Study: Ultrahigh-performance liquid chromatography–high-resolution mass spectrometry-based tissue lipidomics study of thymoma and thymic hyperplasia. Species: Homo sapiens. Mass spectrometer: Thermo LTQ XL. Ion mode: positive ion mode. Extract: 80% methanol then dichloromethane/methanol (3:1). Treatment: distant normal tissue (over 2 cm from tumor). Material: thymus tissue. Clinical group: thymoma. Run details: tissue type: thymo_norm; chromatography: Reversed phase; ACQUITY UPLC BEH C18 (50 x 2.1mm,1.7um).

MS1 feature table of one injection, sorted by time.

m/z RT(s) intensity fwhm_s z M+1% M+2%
685.120 608 2.4e3 6 - - -
684.164 609 6.4e3 16 - - -
603.507 609 5.4e3 14 1 60 -
742.262 609 5.0e3 11 1 27 -
744.520 609 4.4e3 15 - - -
684.131 609 4.4e3 5 - - -
685.157 609 3.6e3 16 - - -
685.270 609 3.3e3 7 - - -
685.134 609 3.2e3 14 - - -
171.303 609 2.4e3 17 - - -
770.567 610 1.1e4 17 1 68 -
196.844 610 7.4e3 13 - - -
838.629 610 4.6e3 34 - - -
685.255 610 3.1e3 15 - - -
436.349 610 2.8e3 18 - - -
686.256 610 2.6e3 15 - - -
388.340 610 2.5e3 65 - - -
748.583 611 4.8e4 18 1 33 -
685.185 611 1.4e4 7 - - -
746.620 611 8.4e3 13 1 29 -
766.532 611 6.2e3 18 1 52 -
745.580 611 4.0e3 13 - - -
790.537 611 2.4e3 9 - - -
688.182 611 2.4e3 6 - - -
740.262 612 9.8e3 12 1 54 -
690.191 612 4.1e3 17 - - -
790.581 612 2.9e3 11 - - -
246.242 612 2.9e3 64 - - -
603.519 612 2.7e3 21 - - -
713.254 612 2.5e3 6 - - -
198.721 613 4.2e3 30 - - -
794.880 613 3.1e3 47 - - -
687.177 613 2.5e3 8 - - -
745.618 614 2.0e4 16 - - -
684.254 614 6.4e3 12 - - -
690.196 614 4.6e3 13 - - -
628.548 614 3.8e3 61 - - -
685.161 614 3.8e3 8 - - -
790.610 614 3.7e3 12 - - -
744.600 614 2.9e3 10 - - -
837.625 614 2.6e3 12 - - -
832.524 614 2.5e3 21 - - -
684.156 615 4.9e3 20 - - -
860.519 615 4.8e3 15 - - -
750.588 615 4.2e3 15 - - -
948.493 615 3.6e3 19 1 53 -
684.182 616 1.1e4 11 - - -
685.234 616 7.3e3 15 - - -
196.848 616 6.4e3 21 - - -
686.232 616 6.2e3 15 1 34 -
218.060 616 2.9e3 48 - - -
792.563 617 1.2e4 38 - - -
688.215 617 3.6e3 10 - - -
102.128 619 4.2e3 8 - - -
151.096 619 2.8e3 13 - - -
839.632 620 3.5e3 27 - - -
198.725 620 2.8e3 24 - - -
132.101 622 6.2e4 85 - - -
774.599 622 5.6e4 18 1 35 9
824.613 622 3.7e3 12 - - -
797.650 622 3.4e3 15 1 52 -
611.182 623 5.0e3 45 - - -
877.545 623 2.4e3 28 1 58 -
100.075 624 4.9e3 17 - - -
793.567 624 2.5e3 28 - - -
151.061 625 2.7e3 174 - - -
802.629 629 8.2e3 18 1 40 -
835.614 629 4.6e3 40 - - -
812.538 629 2.5e3 58 - - -
273.253 632 2.5e3 126 - - -
550.626 633 5.7e3 42 - - -
586.538 633 5.4e3 18 1 42 -
634.538 635 1.1e4 14 1 36 -
754.571 635 5.7e3 18 1 43 -
272.222 635 2.8e3 98 - - -
662.570 636 2.3e4 15 1 38 10
141.138 636 2.0e4 279 - - -
735.570 636 7.7e3 21 - - -
198.727 636 4.1e3 11 - - -
112.094 636 3.4e3 29 - - -
796.618 639 2.3e4 18 1 53 -
596.617 639 6.0e3 11 1 41 -
596.580 639 6.0e3 9 - - -
822.633 639 2.7e3 23 - - -
551.629 639 2.6e3 44 - - -
596.642 639 2.4e3 12 - - -
734.567 640 2.2e4 17 - - -
480.306 640 6.0e3 17 - - -
816.571 640 4.7e3 49 - - -
810.597 640 4.3e3 21 1 60 -
736.574 640 2.4e3 17 - - -
502.290 641 9.7e3 15 1 23 -
660.554 642 4.0e4 15 1 29 -
584.523 643 1.3e4 16 1 35 -
612.554 644 5.4e4 15 1 27 5
196.844 644 5.4e3 9 - - -
596.624 644 4.0e3 12 - - -
596.573 646 5.1e3 19 - - -
599.605 646 3.9e3 18 - - -
198.716 646 2.4e3 31 - - -
714.601 647 2.5e4 16 1 39 9
686.569 647 1.0e4 16 1 42 -
688.602 647 3.2e3 16 - - -
111.055 647 3.1e3 12 - - -
794.566 648 2.3e4 14 1 40 9
690.591 648 4.9e3 18 - - -
524.537 648 3.1e3 15 - - -
196.154 649 5.8e3 42 - - -
144.065 650 2.4e3 41 - - -
156.149 655 7.6e3 77 - - -
103.122 655 6.0e3 43 - - -
172.152 655 2.6e3 21 - - -
752.556 656 1.2e4 21 1 38 -
166.086 656 2.5e3 82 - - -
702.540 657 4.1e3 18 1 41 -
800.613 658 9.1e3 18 1 44 -
114.091 659 1.6e4 312 - - -
550.554 660 2.8e4 15 1 34 -
838.630 661 3.7e4 17 1 45 12
595.612 661 1.0e4 15 - - -
158.165 661 2.6e3 35 - - -
124.039 665 2.4e3 63 - - -
109.075 667 5.7e3 65 - - -
196.848 667 5.6e3 18 - - -
732.551 667 4.9e3 22 1 55 -
798.634 667 2.8e3 15 - - -
438.347 667 2.6e3 34 - - -
146.165 668 3.0e3 20 - - -
782.564 668 2.4e3 22 - - -
638.542 670 3.1e3 22 - - -
100.111 671 2.2e4 279 - - -
1080.737 671 3.2e3 14 - - -
478.291 673 9.3e3 20 1 28 -
663.475 673 4.7e3 20 - - -
631.467 674 4.3e3 16 1 51 -
615.493 675 1.0e4 17 1 45 -
797.453 675 3.1e3 13 - - -
772.620 676 5.5e4 20 1 37 8
198.723 676 3.8e3 22 - - -
738.601 676 2.7e3 17 1 58 -
638.550 678 3.3e3 17 - - -
638.591 679 3.4e3 28 1 44 -
654.564 679 2.4e3 58 - - -
610.564 680 2.6e3 16 - - -
642.512 682 6.4e3 17 - - -
636.528 682 4.5e3 9 1 45 -
704.555 683 4.6e3 24 - - -
657.482 684 6.5e3 16 - - -
688.605 684 6.1e3 28 1 46 -
794.886 684 2.6e3 26 - - -
641.509 685 1.6e4 18 - - -
689.490 685 5.5e3 16 1 62 -
692.615 685 4.6e3 15 1 41 -
823.469 685 3.8e3 11 - - -
637.580 685 3.4e3 12 - - -
764.618 685 2.4e3 9 - - -
149.128 685 2.4e3 60 - - -
636.577 687 6.9e3 16 1 37 -
636.592 687 2.6e3 10 - - -
196.843 688 5.5e3 9 - - -
660.575 688 3.4e3 10 - - -
754.572 689 6.7e3 16 - - -
658.487 690 2.7e3 18 - - -
124.039 690 2.6e3 47 - - -
198.716 690 2.4e3 12 - - -
728.556 691 9.4e3 24 - - -
780.586 691 3.7e3 18 1 74 -
198.724 691 3.7e3 18 - - -
122.096 692 5.2e3 16 - - -
686.201 692 3.4e3 12 - - -
755.575 692 3.2e3 19 - - -
536.163 692 2.4e3 45 - - -
331.339 695 3.9e3 35 - - -
196.847 697 5.7e3 23 - - -
198.719 698 3.6e3 8 - - -
729.559 699 3.9e3 18 - - -
611.606 700 1.5e4 16 - - -
784.580 700 3.9e3 14 1 35 -
759.598 700 2.7e3 8 1 72 -
284.206 700 2.4e3 39 - - -
566.549 701 5.1e4 16 1 31 6
830.600 701 3.1e3 14 - - -
548.536 701 3.0e3 14 - - -
762.569 702 6.9e3 12 1 43 -
759.605 702 5.0e3 10 1 39 -
865.649 702 2.8e3 14 - - -
143.081 702 2.5e3 55 - - -
612.610 703 5.7e3 14 - - -
146.173 703 2.7e3 19 - - -
794.882 703 2.6e3 20 - - -
180.080 703 2.6e3 82 - - -
662.569 705 1.0e4 19 1 45 -
829.597 705 6.8e3 14 - - -
196.846 706 6.5e3 10 - - -
198.725 706 3.9e3 11 - - -
314.268 707 2.7e3 18 - - -
132.101 708 6.1e4 54 - - -
788.585 708 9.3e3 18 1 41 -
788.577 708 7.4e3 20 1 51 -
788.666 708 4.9e3 5 1 39 -
788.557 708 4.7e3 17 1 49 -
759.617 708 4.3e3 15 - - -
762.573 708 4.2e3 9 - - -
864.643 708 3.4e3 17 - - -
881.628 708 3.0e3 21 - - -
788.505 708 2.5e3 20 - - -
788.715 708 2.5e3 13 - - -
788.672 709 4.4e3 14 1 43 -
714.600 709 3.2e3 11 - - -
388.340 709 2.5e3 42 - - -
781.616 710 3.2e3 22 - - -
685.208 710 3.0e3 10 - - -
184.073 710 2.6e3 46 - - -
918.684 710 2.5e3 17 1 55 -
273.493 711 4.3e3 27 - - -
158.165 711 2.6e3 112 - - -
196.849 712 6.9e3 8 - - -
198.723 712 4.4e3 23 - - -
197.156 712 3.1e3 18 - - -
759.604 712 2.5e3 7 - - -
592.564 713 9.3e3 18 1 39 -
838.627 713 6.6e3 17 1 39 -
810.594 713 6.5e3 20 1 49 -
637.621 713 4.9e3 14 - - -
904.581 713 3.8e3 21 1 60 -
788.699 713 3.3e3 20 - - -
788.664 718 4.0e3 10 - - -
811.643 718 2.5e3 16 - - -
654.564 719 3.0e3 20 - - -
789.584 720 4.9e3 11 - - -
197.156 720 2.4e3 10 - - -
158.117 721 3.6e3 15 - - -
111.091 722 6.3e4 5 - - -
611.187 723 2.7e3 10 - - -
794.894 725 2.4e3 38 - - -
578.585 726 2.4e4 15 1 30 -
114.110 726 7.8e3 145 - - -
196.853 727 5.9e3 7 - - -
690.600 729 1.5e4 22 1 42 11
689.653 729 2.8e3 21 - - -
841.647 729 2.5e3 21 - - -
644.595 730 4.4e3 17 1 50 -
730.572 730 3.3e3 21 - - -
145.169 733 6.4e4 202 - - -
594.579 735 9.2e3 16 1 40 -
840.644 736 3.9e3 24 - - -
117.101 736 2.5e3 87 - - -
630.616 737 2.5e3 15 - - -
116.143 740 4.3e4 256 - - -
143.154 741 1.7e4 136 - - -
198.722 741 2.5e3 7 - - -
646.611 742 4.1e4 20 1 37 7
139.050 742 3.6e3 57 - - -
144.138 743 3.9e3 29 - - -
125.985 743 2.8e3 24 - - -
626.569 743 2.7e3 17 - - -
384.934 745 9.2e3 244 - - -
275.211 747 2.4e3 148 - - -
198.726 748 2.7e3 11 - - -
720.551 750 5.4e3 20 - - -
132.101 752 5.8e4 28 - - -
620.595 752 2.7e4 17 1 30 -
240.180 754 7.0e3 152 - - -
822.597 754 3.6e3 13 1 66 -
182.165 756 1.2e4 128 - - -
746.536 757 3.6e3 12 - - -
772.582 758 2.7e4 20 1 38 8
610.622 758 7.5e3 17 1 35 -
151.096 758 5.8e3 89 - - -
746.593 758 4.9e3 20 - - -
768.548 759 6.1e3 22 - - -
862.535 761 3.3e3 19 1 54 -
438.347 761 2.4e3 35 - - -
950.508 762 3.1e3 20 - - -
791.623 763 8.1e3 20 - - -
599.577 764 4.7e3 25 - - -
605.526 764 3.6e3 16 - - -
605.520 764 2.8e3 10 - - -
196.847 765 4.9e3 8 - - -
769.551 765 2.9e3 20 - - -
746.602 766 4.5e3 16 - - -
796.582 766 4.3e3 18 1 54 -
598.575 767 1.5e4 18 - - -
756.631 767 4.4e3 21 1 42 -
212.212 767 2.8e3 54 - - -
643.632 769 8.5e3 36 1 43 -
172.152 769 2.4e3 81 - - -
402.392 770 3.1e3 141 - - -
792.627 770 3.0e3 18 - - -
460.267 772 9.1e3 154 - - -
690.600 772 4.6e3 23 - - -
605.513 773 2.6e3 19 - - -
611.183 773 2.4e3 48 - - -
812.614 776 2.8e3 21 - - -
184.180 777 2.7e4 274 - - -
198.725 777 3.2e3 20 - - -
246.242 777 2.8e3 24 - - -
157.133 778 1.7e4 236 - - -
688.585 778 4.2e3 20 1 36 -
652.585 778 3.9e3 27 1 37 -
716.616 779 1.0e4 20 - - -
173.201 779 3.1e3 21 - - -
762.653 781 5.3e3 22 1 27 -
717.619 784 5.0e3 20 - - -
130.158 785 2.0e4 281 - - -
761.650 785 1.1e4 23 - - -
680.579 785 3.7e3 19 - - -
518.913 786 2.5e3 99 - - -
125.107 790 2.4e4 309 - - -
104.106 790 2.2e4 274 - - -
109.075 790 4.6e3 133 - - -
132.101 791 5.9e4 59 - - -
799.666 791 1.6e4 22 1 51 -
159.149 791 9.7e3 128 - - -
908.255 791 2.9e3 9 - - -
185.164 792 1.3e4 236 - - -
798.598 792 3.0e3 20 - - -
406.916 792 2.9e3 96 - - -
272.937 793 3.9e3 96 - - -
141.113 794 1.2e4 66 - - -
175.163 794 5.4e3 46 - - -
668.652 794 4.0e3 21 - - -
198.728 794 3.5e3 29 - - -
732.611 795 3.3e3 18 - - -
128.070 795 2.4e3 141 - - -
831.691 797 6.8e3 26 1 61 -
813.681 798 6.1e3 24 1 50 -
116.126 799 4.4e3 75 - - -
764.222 799 4.3e3 18 - - -
758.265 800 5.3e3 18 - - -
758.178 800 4.3e3 12 - - -
273.493 801 3.9e3 28 - - -
906.256 801 3.2e3 16 - - -
758.277 801 2.8e3 6 - - -
198.737 801 2.5e3 10 - - -
759.200 802 7.3e3 20 1 73 32
758.284 802 4.2e3 11 1 56 58
759.156 802 3.3e3 9 1 72 -
758.169 802 2.8e3 11 1 67 -
160.133 802 2.5e3 40 - - -
774.653 803 1.5e4 25 - - -
814.281 803 9.1e3 18 1 59 36
788.270 803 3.0e3 6 - - -
794.910 803 2.8e3 23 - - -
196.852 804 6.3e3 35 - - -
762.235 804 5.3e3 16 - - -
759.282 804 3.3e3 18 1 74 -
764.211 806 4.3e3 20 1 39 -
775.656 807 3.6e3 28 - - -
776.613 807 2.9e3 29 - - -
100.075 808 4.6e3 20 - - -
294.981 809 4.5e3 128 - - -
773.651 810 3.6e4 26 - - -
139.122 811 3.5e4 61 - - -
125.070 814 4.0e3 76 - - -
356.351 814 3.1e3 52 - - -
145.169 815 6.4e4 11 - - -
131.117 815 5.0e3 12 - - -
194.117 815 3.8e3 42 - - -
805.675 815 2.7e3 16 1 51 -
802.628 816 3.8e3 21 - - -
195.122 817 1.2e4 251 - - -
761.238 818 3.2e3 9 - - -
124.039 818 2.5e3 15 - - -
198.733 824 3.5e3 34 - - -
156.149 825 9.1e3 123 - - -
461.271 825 3.0e3 26 - - -
799.666 826 3.1e4 22 1 43 12
352.247 826 2.4e3 93 - - -
246.242 826 2.4e3 39 - - -
149.128 826 2.4e3 110 - - -
614.570 827 3.7e4 13 1 30 -
586.538 831 7.1e3 16 1 51 -
716.615 831 2.7e3 11 1 46 -
690.601 832 2.7e4 11 1 41 9
662.570 832 1.9e4 13 1 41 7
793.672 832 3.2e3 25 - - -
358.367 834 2.5e4 296 - - -
530.345 834 2.2e4 143 1 26 -
782.602 834 6.4e3 16 1 43 -
480.306 834 6.4e3 12 1 24 -
819.590 834 3.3e3 29 - - -
774.635 835 2.9e4 16 1 44 12
762.598 835 1.9e4 14 1 42 12
617.509 835 8.7e3 11 1 34 -
799.469 835 2.6e3 10 - - -
812.612 835 2.5e3 15 - - -
792.668 836 6.4e3 20 - - -
665.491 836 6.1e3 12 1 38 -
803.660 836 3.4e3 19 - - -
633.483 836 2.8e3 10 - - -
764.637 838 2.9e3 53 - - -
876.681 839 6.4e3 13 1 50 -
818.587 839 6.2e3 31 - - -
659.498 839 3.8e3 12 1 44 -
487.038 840 3.6e3 102 - - -
825.484 840 2.8e3 9 - - -
603.531 840 2.5e3 12 - - -
818.683 841 6.7e3 18 1 65 -
196.850 841 5.9e3 9 - - -
